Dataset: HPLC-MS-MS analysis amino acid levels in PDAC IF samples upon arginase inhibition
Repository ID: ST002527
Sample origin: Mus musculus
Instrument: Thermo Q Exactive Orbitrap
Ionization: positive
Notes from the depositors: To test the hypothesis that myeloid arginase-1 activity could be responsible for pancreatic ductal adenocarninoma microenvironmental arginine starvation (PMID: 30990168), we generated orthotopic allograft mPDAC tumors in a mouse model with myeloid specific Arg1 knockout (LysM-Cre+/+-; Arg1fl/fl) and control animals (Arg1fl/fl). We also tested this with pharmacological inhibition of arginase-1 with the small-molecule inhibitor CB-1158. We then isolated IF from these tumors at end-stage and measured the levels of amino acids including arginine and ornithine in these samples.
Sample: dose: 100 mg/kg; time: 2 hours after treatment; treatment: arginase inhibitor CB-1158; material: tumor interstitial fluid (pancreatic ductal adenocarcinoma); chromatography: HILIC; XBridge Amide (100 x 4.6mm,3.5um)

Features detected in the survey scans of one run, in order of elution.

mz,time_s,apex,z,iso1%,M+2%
164.074,482,8.4e4,-,-,-
211.012,482,8.3e4,-,-,-
302.195,482,7.9e4,-,-,-
306.995,482,5.7e4,-,-,-
230.186,482,4.6e4,-,-,-
75.056,482,4.2e4,-,-,-
87.100,482,4.1e4,-,-,-
116.067,484,4.5e5,-,-,-
355.109,484,3.9e5,-,-,-
204.133,484,3.2e5,-,-,-
269.039,484,2.7e5,-,-,-
377.091,484,2.0e5,-,-,-
127.050,484,1.8e5,-,-,-
110.060,484,1.0e5,-,-,-
151.096,484,1.0e5,-,-,-
112.089,484,7.7e4,-,-,-
141.102,484,5.1e4,-,-,-
180.101,484,4.9e4,-,-,-
211.273,485,2.9e5,1,14,-
231.093,485,1.6e5,-,-,-
223.273,485,1.4e5,-,-,-
275.160,485,1.3e5,-,-,-
290.033,485,8.2e4,-,-,-
263.061,485,8.0e4,-,-,-
339.059,485,7.8e4,-,-,-
415.047,485,5.8e4,-,-,-
297.144,485,5.6e4,-,-,-
274.092,485,5.2e4,-,-,-
292.102,485,4.9e4,-,-,-
120.055,485,4.3e4,-,-,-
225.189,485,4.0e4,-,-,-
165.087,485,3.7e4,-,-,-
186.106,486,7.5e5,-,-,-
289.143,486,5.8e5,1,14,-
219.026,486,4.6e5,-,-,-
203.052,486,4.4e5,1,11,-
198.097,486,2.6e5,-,-,-
279.038,486,2.4e5,-,-,-
288.148,486,2.2e5,-,-,-
481.165,486,2.2e5,1,16,-
215.139,486,2.2e5,-,-,-
196.097,486,2.0e5,-,-,-
127.032,486,1.9e5,-,-,-
459.183,486,1.9e5,-,-,-
279.047,486,1.6e5,-,-,-
111.091,486,1.6e5,-,-,-
263.074,486,1.6e5,-,-,-
497.139,486,1.4e5,-,-,-
245.106,486,1.2e5,-,-,-
320.065,486,1.0e5,-,-,-
141.048,486,9.4e4,-,-,-
150.077,486,9.1e4,-,-,-
277.089,486,8.3e4,-,-,-
378.132,486,8.0e4,-,-,-
107.074,486,7.6e4,-,-,-
244.079,486,6.6e4,-,-,-
109.081,486,6.5e4,-,-,-
178.040,486,5.8e4,-,-,-
244.202,486,5.4e4,-,-,-
201.123,486,5.1e4,-,-,-
140.108,486,4.7e4,-,-,-
272.045,486,4.5e4,-,-,-
448.105,486,4.3e4,-,-,-
140.070,486,3.6e4,-,-,-
129.138,488,5.4e5,1,8,-
60.056,488,2.4e5,-,-,-
224.125,488,2.3e5,-,-,-
318.190,488,2.2e5,-,-,-
246.107,488,2.0e5,-,-,-
262.081,488,2.0e5,-,-,-
259.092,488,1.8e5,-,-,-
224.062,488,1.3e5,-,-,-
207.099,488,1.0e5,-,-,-
112.112,488,9.7e4,-,-,-
228.973,488,9.7e4,-,-,-
157.061,488,6.1e4,-,-,-
210.267,488,6.1e4,-,-,-
248.976,488,5.0e4,-,-,-
82.026,488,4.8e4,-,-,-
180.069,488,4.5e4,-,-,-
206.048,489,2.6e5,-,-,-
163.053,489,4.3e4,-,-,-
189.123,491,8.0e5,1,10,-
227.079,491,4.4e5,-,-,-
211.105,491,3.1e5,-,-,-
174.087,491,1.2e5,-,-,-
293.063,491,1.1e5,-,-,-
247.140,491,9.9e4,-,-,-
257.124,491,9.9e4,-,-,-
227.113,491,9.7e4,-,-,-
358.269,491,9.5e4,-,-,-
278.080,491,9.5e4,-,-,-
316.175,491,9.1e4,-,-,-
264.950,491,8.9e4,-,-,-
286.931,491,7.9e4,-,-,-
118.091,491,7.3e4,-,-,-
118.082,491,5.9e4,-,-,-
244.947,491,5.7e4,-,-,-
212.122,491,5.0e4,-,-,-
186.058,491,4.5e4,-,-,-
